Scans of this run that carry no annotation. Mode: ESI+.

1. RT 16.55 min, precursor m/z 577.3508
<peaks>
192.991 | 2%
237.148 | 13%
238.147 | 3%
246.066 | 2%
253.080 | 11%
254.122 | 2%
295.137 | 59%
296.122 | 8%
319.315 | 2%
393.113 | 6%
405.147 | 12%
406.003 | 2%
409.243 | 13%
410.322 | 2%
467.284 | 2%
494.413 | 2%
516.498 | 2%
529.206 | 2%
531.315 | 3%
533.415 | 2%
535.394 | 100%
536.364 | 27%
537.401 | 7%
541.272 | 2%
544.687 | 2%
559.371 | 2%
560.204 | 3%
575.347 | 59%
</peaks>

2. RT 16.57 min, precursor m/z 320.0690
<peaks>
150.114 | 1%
161.001 | 2%
161.990 | 17%
177.790 | 1%
189.986 | 12%
215.959 | 1%
225.084 | 2%
272.073 | 8%
274.178 | 1%
283.129 | 2%
288.986 | 3%
290.074 | 100%
291.044 | 3%
300.280 | 2%
300.995 | 2%
</peaks>

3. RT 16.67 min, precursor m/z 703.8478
<peaks>
199.147 | 5%
243.096 | 3%
251.235 | 3%
263.028 | 21%
285.083 | 3%
377.368 | 3%
404.303 | 3%
419.149 | 57%
420.134 | 7%
421.086 | 3%
432.303 | 3%
435.270 | 3%
437.022 | 3%
525.262 | 4%
529.803 | 3%
562.328 | 2%
566.604 | 4%
568.747 | 4%
569.340 | 100%
570.307 | 10%
570.725 | 2%
571.392 | 4%
676.553 | 3%
680.759 | 5%
681.152 | 3%
685.456 | 7%
692.834 | 3%
701.641 | 4%
</peaks>

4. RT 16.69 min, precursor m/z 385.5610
<peaks>
109.054 | 8%
133.120 | 6%
147.031 | 5%
151.060 | 6%
159.092 | 9%
173.049 | 8%
175.176 | 7%
185.072 | 4%
187.197 | 6%
199.139 | 4%
201.136 | 8%
213.036 | 7%
215.270 | 5%
217.068 | 10%
227.083 | 8%
229.141 | 4%
233.090 | 5%
241.154 | 20%
242.112 | 5%
255.282 | 14%
257.165 | 6%
259.120 | 5%
271.229 | 4%
283.161 | 5%
299.181 | 5%
339.243 | 4%
367.328 | 100%
368.323 | 29%
</peaks>

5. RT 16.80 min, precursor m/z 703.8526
<peaks>
263.099 | 18%
309.220 | 8%
419.145 | 56%
420.167 | 9%
430.689 | 10%
449.234 | 8%
457.116 | 6%
475.299 | 6%
529.360 | 9%
530.265 | 7%
554.325 | 7%
555.224 | 8%
562.992 | 7%
566.706 | 22%
569.361 | 100%
570.275 | 31%
577.991 | 8%
609.084 | 7%
634.716 | 15%
635.565 | 6%
643.210 | 9%
655.646 | 6%
667.406 | 20%
681.398 | 7%
683.379 | 13%
684.396 | 12%
685.369 | 16%
687.428 | 11%
</peaks>

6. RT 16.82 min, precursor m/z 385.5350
<peaks>
109.129 | 10%
122.116 | 7%
143.022 | 12%
159.069 | 7%
159.962 | 9%
162.053 | 6%
173.135 | 11%
201.052 | 8%
213.060 | 7%
217.021 | 9%
240.132 | 6%
241.087 | 9%
255.189 | 16%
259.040 | 6%
260.047 | 7%
271.240 | 11%
274.147 | 6%
303.203 | 10%
312.174 | 9%
324.324 | 8%
339.187 | 17%
340.303 | 6%
344.209 | 8%
350.212 | 6%
356.335 | 8%
366.086 | 6%
367.289 | 100%
368.304 | 13%
</peaks>

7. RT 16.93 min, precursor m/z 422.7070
<peaks>
120.140 | 1%
133.096 | 1%
134.080 | 20%
135.169 | 2%
148.082 | 11%
162.113 | 3%
176.149 | 1%
182.074 | 1%
190.120 | 1%
195.084 | 4%
238.005 | 1%
239.091 | 1%
266.141 | 1%
296.227 | 6%
297.227 | 1%
321.166 | 2%
322.292 | 8%
323.259 | 5%
336.256 | 100%
337.261 | 33%
338.275 | 6%
350.257 | 11%
351.213 | 2%
351.396 | 2%
352.263 | 3%
364.301 | 2%
377.226 | 1%
378.194 | 1%
</peaks>

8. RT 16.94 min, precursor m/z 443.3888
<peaks>
131.161 | 8%
203.045 | 15%
226.890 | 20%
255.177 | 10%
258.272 | 9%
261.101 | 100%
262.134 | 12%
275.224 | 8%
301.209 | 13%
306.817 | 36%
308.831 | 25%
310.136 | 11%
315.184 | 18%
345.074 | 8%
373.233 | 31%
383.288 | 8%
397.179 | 13%
399.222 | 8%
401.040 | 9%
401.966 | 21%
407.268 | 13%
421.821 | 13%
423.457 | 24%
425.259 | 24%
426.270 | 10%
427.189 | 11%
435.229 | 12%
441.198 | 12%
</peaks>

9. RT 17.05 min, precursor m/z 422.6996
<peaks>
120.094 | 2%
134.111 | 11%
148.088 | 9%
162.071 | 4%
195.059 | 5%
239.080 | 1%
296.299 | 3%
297.359 | 2%
302.134 | 2%
318.127 | 2%
321.116 | 2%
322.246 | 9%
323.278 | 3%
336.265 | 100%
337.255 | 33%
338.209 | 3%
350.319 | 14%
351.290 | 9%
352.251 | 3%
352.768 | 3%
364.310 | 4%
365.291 | 2%
373.931 | 2%
377.057 | 3%
377.235 | 1%
378.364 | 2%
384.134 | 2%
393.210 | 2%
</peaks>

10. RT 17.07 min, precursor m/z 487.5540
<peaks>
165.038 | 14%
298.143 | 14%
305.106 | 100%
306.105 | 12%
312.303 | 15%
315.134 | 13%
339.136 | 17%
394.316 | 14%
399.150 | 11%
413.185 | 29%
414.209 | 25%
415.131 | 18%
415.432 | 18%
431.225 | 20%
435.710 | 13%
436.368 | 21%
437.373 | 12%
441.339 | 32%
442.251 | 16%
444.400 | 18%
446.232 | 15%
461.194 | 14%
468.147 | 11%
468.413 | 12%
469.292 | 52%
470.489 | 33%
471.330 | 24%
485.507 | 19%
</peaks>

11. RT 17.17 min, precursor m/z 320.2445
<peaks>
161.027 | 2%
161.939 | 17%
190.052 | 12%
252.302 | 2%
272.167 | 7%
282.267 | 2%
288.788 | 3%
290.067 | 100%
291.050 | 9%
300.246 | 4%
301.285 | 3%
302.250 | 1%
309.936 | 1%
</peaks>

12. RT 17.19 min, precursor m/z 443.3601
<peaks>
226.907 | 16%
232.191 | 11%
261.086 | 100%
275.092 | 13%
297.178 | 16%
306.773 | 26%
308.809 | 14%
311.269 | 23%
327.772 | 11%
371.304 | 14%
373.299 | 18%
374.818 | 13%
398.363 | 10%
399.395 | 17%
402.035 | 16%
413.352 | 11%
420.424 | 14%
421.261 | 11%
422.059 | 16%
422.926 | 10%
423.342 | 11%
424.221 | 20%
425.227 | 26%
426.281 | 10%
428.289 | 12%
430.000 | 10%
435.788 | 14%
441.369 | 26%
</peaks>

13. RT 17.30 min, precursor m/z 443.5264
<peaks>
158.920 | 10%
226.904 | 22%
261.066 | 100%
262.017 | 14%
306.823 | 55%
307.856 | 8%
308.811 | 25%
310.141 | 10%
311.375 | 7%
332.144 | 9%
365.226 | 7%
374.761 | 7%
385.336 | 9%
397.340 | 10%
399.251 | 7%
401.236 | 10%
401.994 | 18%
403.258 | 10%
408.022 | 7%
409.122 | 11%
419.668 | 8%
419.981 | 12%
422.013 | 9%
423.410 | 8%
424.355 | 23%
425.241 | 30%
426.197 | 9%
427.263 | 8%
</peaks>

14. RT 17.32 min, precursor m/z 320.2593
<peaks>
160.010 | 3%
161.005 | 1%
161.962 | 22%
190.040 | 10%
191.057 | 2%
272.105 | 8%
288.971 | 1%
290.098 | 100%
291.093 | 6%
292.972 | 1%
300.267 | 5%
301.180 | 1%
302.303 | 1%
</peaks>

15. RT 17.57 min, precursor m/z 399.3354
<peaks>
130.142 | 72%
131.124 | 50%
149.107 | 44%
175.107 | 22%
198.988 | 22%
201.097 | 24%
217.048 | 90%
239.940 | 42%
277.986 | 24%
288.183 | 22%
296.276 | 22%
305.983 | 80%
308.052 | 19%
311.320 | 19%
313.121 | 26%
314.161 | 33%
327.270 | 74%
329.234 | 19%
330.731 | 39%
338.092 | 23%
340.407 | 24%
341.280 | 100%
350.304 | 27%
352.088 | 20%
371.986 | 26%
374.356 | 19%
382.278 | 20%
397.411 | 28%
</peaks>

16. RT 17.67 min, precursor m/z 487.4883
<peaks>
180.866 | 6%
226.866 | 13%
264.281 | 7%
273.170 | 8%
285.073 | 8%
302.273 | 7%
305.138 | 100%
306.170 | 16%
315.142 | 8%
323.678 | 7%
337.174 | 10%
339.141 | 12%
386.263 | 7%
390.397 | 7%
413.175 | 15%
415.186 | 11%
426.170 | 7%
428.297 | 7%
429.363 | 8%
440.250 | 9%
441.528 | 8%
442.317 | 8%
468.303 | 8%
469.403 | 13%
470.438 | 12%
471.352 | 23%
477.129 | 10%
485.262 | 8%
</peaks>

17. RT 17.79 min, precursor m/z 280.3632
<peaks>
109.101 | 1%
120.025 | 4%
122.994 | 1%
136.011 | 1%
148.029 | 4%
149.005 | 2%
149.981 | 4%
151.979 | 1%
153.001 | 12%
154.032 | 2%
164.048 | 1%
165.069 | 2%
166.050 | 1%
168.069 | 2%
174.096 | 1%
177.957 | 1%
180.025 | 100%
180.984 | 2%
181.993 | 11%
189.083 | 1%
219.258 | 1%
220.063 | 1%
230.115 | 4%
238.086 | 1%
247.985 | 4%
249.135 | 4%
252.132 | 4%
</peaks>

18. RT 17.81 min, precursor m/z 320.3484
<peaks>
107.083 | 1%
136.053 | 1%
161.985 | 18%
190.060 | 11%
220.053 | 2%
230.092 | 1%
256.991 | 1%
272.042 | 14%
282.128 | 2%
289.032 | 2%
289.713 | 4%
290.081 | 100%
291.094 | 9%
296.241 | 1%
296.982 | 1%
298.148 | 2%
299.205 | 1%
300.163 | 6%
300.347 | 1%
303.866 | 1%
306.179 | 2%
</peaks>

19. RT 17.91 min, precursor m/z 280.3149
<peaks>
105.133 | 1%
111.117 | 1%
119.987 | 2%
136.026 | 2%
138.041 | 3%
139.105 | 1%
148.003 | 5%
150.033 | 4%
152.005 | 2%
153.071 | 13%
154.063 | 4%
170.022 | 2%
175.980 | 2%
178.046 | 1%
179.095 | 2%
180.036 | 100%
181.019 | 1%
182.049 | 15%
184.031 | 2%
188.008 | 2%
207.886 | 2%
219.954 | 2%
230.085 | 6%
231.032 | 2%
238.073 | 2%
248.117 | 3%
249.155 | 5%
252.137 | 7%
</peaks>

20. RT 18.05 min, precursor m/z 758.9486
<peaks>
431.168 | 48%
498.184 | 37%
502.349 | 40%
503.110 | 36%
519.316 | 36%
534.619 | 41%
575.491 | 38%
595.304 | 36%
601.418 | 60%
602.312 | 40%
603.501 | 79%
617.275 | 37%
625.678 | 35%
628.805 | 68%
644.584 | 48%
673.608 | 55%
694.548 | 100%
703.460 | 40%
713.172 | 50%
720.338 | 39%
727.133 | 39%
738.411 | 57%
738.613 | 98%
747.750 | 61%
747.973 | 46%
753.772 | 48%
754.960 | 41%
756.579 | 64%
</peaks>

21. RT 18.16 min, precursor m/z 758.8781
<peaks>
459.112 | 43%
478.380 | 50%
496.364 | 49%
501.317 | 100%
574.476 | 83%
601.396 | 53%
659.577 | 45%
661.430 | 54%
662.647 | 43%
664.334 | 58%
704.373 | 43%
709.788 | 79%
710.310 | 100%
711.534 | 46%
712.414 | 65%
716.406 | 49%
731.982 | 70%
734.696 | 47%
735.858 | 50%
737.511 | 68%
737.799 | 47%
738.583 | 57%
739.279 | 54%
739.737 | 47%
740.615 | 93%
747.371 | 45%
755.517 | 53%
756.473 | 73%
</peaks>

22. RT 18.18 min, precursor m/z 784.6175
<peaks>
413.238 | 100%
501.377 | 50%
522.314 | 31%
598.517 | 55%
599.528 | 81%
611.371 | 37%
653.111 | 42%
721.383 | 68%
722.526 | 76%
722.932 | 30%
739.526 | 31%
743.467 | 41%
747.193 | 34%
749.475 | 47%
751.554 | 54%
752.465 | 31%
754.358 | 29%
757.251 | 30%
759.739 | 37%
760.314 | 56%
761.092 | 33%
763.077 | 28%
763.484 | 46%
763.686 | 30%
764.651 | 29%
765.650 | 52%
766.384 | 52%
766.803 | 31%
</peaks>

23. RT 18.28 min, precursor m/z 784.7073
<peaks>
467.898 | 39%
522.179 | 23%
524.053 | 27%
597.428 | 33%
599.452 | 71%
600.370 | 30%
654.335 | 51%
656.632 | 26%
675.428 | 29%
687.644 | 26%
721.505 | 48%
731.309 | 26%
737.422 | 24%
739.170 | 26%
742.150 | 44%
747.086 | 39%
755.022 | 24%
758.016 | 34%
758.497 | 25%
762.323 | 25%
764.303 | 100%
764.771 | 25%
765.099 | 46%
765.437 | 36%
767.364 | 39%
773.347 | 46%
775.529 | 39%
781.032 | 23%
</peaks>

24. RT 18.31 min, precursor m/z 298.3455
<peaks>
148.027 | 2%
153.051 | 2%
180.037 | 51%
181.008 | 8%
182.032 | 4%
252.152 | 1%
262.079 | 2%
279.150 | 4%
280.035 | 100%
281.044 | 11%
</peaks>

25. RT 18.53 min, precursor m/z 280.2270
<peaks>
109.122 | 1%
120.033 | 4%
136.061 | 1%
138.101 | 1%
148.073 | 6%
149.000 | 1%
150.037 | 3%
153.036 | 12%
154.046 | 5%
166.009 | 2%
168.032 | 1%
179.991 | 100%
181.002 | 6%
182.035 | 12%
202.074 | 1%
225.051 | 1%
230.083 | 3%
231.084 | 2%
238.087 | 1%
249.064 | 2%
252.098 | 5%
262.051 | 1%
</peaks>

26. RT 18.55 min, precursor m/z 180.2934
<peaks>
119.947 | 58%
120.112 | 32%
123.012 | 14%
137.959 | 7%
147.981 | 16%
150.032 | 29%
153.003 | 100%
158.829 | 10%
159.909 | 60%
160.901 | 28%
163.131 | 12%
177.928 | 8%
</peaks>

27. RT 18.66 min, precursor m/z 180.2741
<peaks>
120.092 | 16%
135.896 | 6%
137.115 | 9%
137.870 | 7%
143.866 | 5%
153.026 | 59%
155.901 | 9%
159.004 | 12%
159.906 | 100%
160.964 | 33%
164.935 | 4%
166.022 | 18%
170.803 | 26%
176.932 | 8%
177.935 | 6%
</peaks>

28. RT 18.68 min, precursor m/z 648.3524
<peaks>
263.960 | 3%
310.930 | 7%
311.949 | 6%
332.030 | 4%
332.934 | 6%
333.969 | 10%
334.937 | 15%
357.890 | 3%
360.826 | 3%
361.923 | 14%
362.944 | 7%
364.940 | 21%
390.038 | 7%
390.997 | 7%
391.954 | 100%
392.901 | 33%
393.986 | 3%
441.159 | 3%
459.105 | 4%
461.108 | 3%
488.290 | 3%
488.776 | 4%
489.072 | 7%
519.994 | 4%
586.597 | 3%
603.289 | 4%
617.113 | 7%
635.377 | 3%
</peaks>

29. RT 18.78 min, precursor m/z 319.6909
<peaks>
134.013 | 3%
148.115 | 2%
149.158 | 4%
149.960 | 2%
159.977 | 2%
161.987 | 42%
168.116 | 2%
175.006 | 2%
190.003 | 15%
191.033 | 2%
191.970 | 19%
192.990 | 3%
244.001 | 5%
244.941 | 2%
268.915 | 2%
272.096 | 6%
283.090 | 1%
287.090 | 7%
288.091 | 20%
289.086 | 3%
290.066 | 100%
291.012 | 3%
291.826 | 4%
292.918 | 4%
297.778 | 6%
299.022 | 2%
312.991 | 2%
317.369 | 2%
</peaks>

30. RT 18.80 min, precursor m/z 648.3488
<peaks>
307.911 | 4%
310.924 | 4%
311.941 | 5%
320.027 | 5%
331.932 | 3%
333.951 | 9%
334.961 | 18%
335.952 | 4%
349.915 | 3%
351.970 | 4%
361.035 | 4%
361.938 | 13%
362.937 | 10%
364.953 | 20%
389.991 | 7%
391.042 | 3%
391.944 | 100%
392.932 | 18%
393.968 | 9%
440.986 | 3%
443.026 | 3%
471.056 | 5%
488.830 | 7%
489.067 | 7%
520.068 | 7%
521.021 | 4%
601.504 | 4%
617.189 | 8%
</peaks>

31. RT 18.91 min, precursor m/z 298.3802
<peaks>
153.052 | 5%
180.063 | 62%
181.096 | 3%
182.053 | 4%
252.158 | 2%
280.068 | 100%
280.836 | 3%
281.096 | 5%
</peaks>

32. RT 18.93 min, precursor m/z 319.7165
<peaks>
150.070 | 8%
159.879 | 5%
160.973 | 3%
161.971 | 35%
189.971 | 15%
191.965 | 19%
192.991 | 3%
201.081 | 3%
218.040 | 2%
236.896 | 2%
243.991 | 3%
257.990 | 2%
259.078 | 5%
268.953 | 2%
272.088 | 8%
273.005 | 3%
286.851 | 3%
287.081 | 3%
288.044 | 15%
289.066 | 5%
290.095 | 100%
290.914 | 2%
291.833 | 3%
295.775 | 3%
297.747 | 3%
300.817 | 3%
308.370 | 3%
315.822 | 3%
</peaks>

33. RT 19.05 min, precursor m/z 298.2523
<peaks>
148.013 | 1%
153.064 | 5%
154.073 | 1%
180.040 | 62%
181.035 | 10%
182.044 | 3%
252.044 | 1%
280.042 | 100%
281.064 | 10%
</peaks>

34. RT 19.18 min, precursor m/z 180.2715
<peaks>
119.981 | 76%
122.934 | 40%
125.080 | 2%
136.864 | 4%
147.962 | 53%
150.178 | 11%
153.005 | 95%
158.926 | 7%
159.914 | 100%
160.914 | 18%
161.910 | 42%
168.968 | 22%
</peaks>

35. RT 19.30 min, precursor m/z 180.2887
<peaks>
109.021 | 7%
120.082 | 49%
123.098 | 5%
148.024 | 8%
148.945 | 6%
150.081 | 9%
152.984 | 100%
159.052 | 2%
159.904 | 71%
160.837 | 17%
161.882 | 10%
163.956 | 6%
165.989 | 3%
177.930 | 12%
</peaks>

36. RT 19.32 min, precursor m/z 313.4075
<peaks>
103.083 | 71%
109.097 | 86%
111.131 | 45%
123.159 | 46%
125.025 | 40%
142.865 | 25%
145.009 | 28%
151.039 | 45%
165.119 | 27%
173.105 | 30%
225.928 | 34%
229.022 | 27%
234.928 | 21%
238.900 | 41%
239.188 | 51%
254.936 | 48%
257.240 | 100%
258.867 | 23%
266.209 | 22%
289.929 | 22%
290.185 | 25%
290.770 | 65%
293.334 | 33%
293.745 | 39%
294.278 | 28%
298.836 | 68%
300.709 | 21%
310.711 | 24%
</peaks>

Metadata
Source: Fungi
Acquired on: amaZon X
Preparation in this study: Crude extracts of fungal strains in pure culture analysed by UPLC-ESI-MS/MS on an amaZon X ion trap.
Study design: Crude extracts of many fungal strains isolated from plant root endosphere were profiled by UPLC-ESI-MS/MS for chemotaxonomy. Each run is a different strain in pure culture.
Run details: material: crude extract of pure fungal culture; setting: root endosphere isolate; method: UPLC-ESI-MS/MS, amaZon X
Data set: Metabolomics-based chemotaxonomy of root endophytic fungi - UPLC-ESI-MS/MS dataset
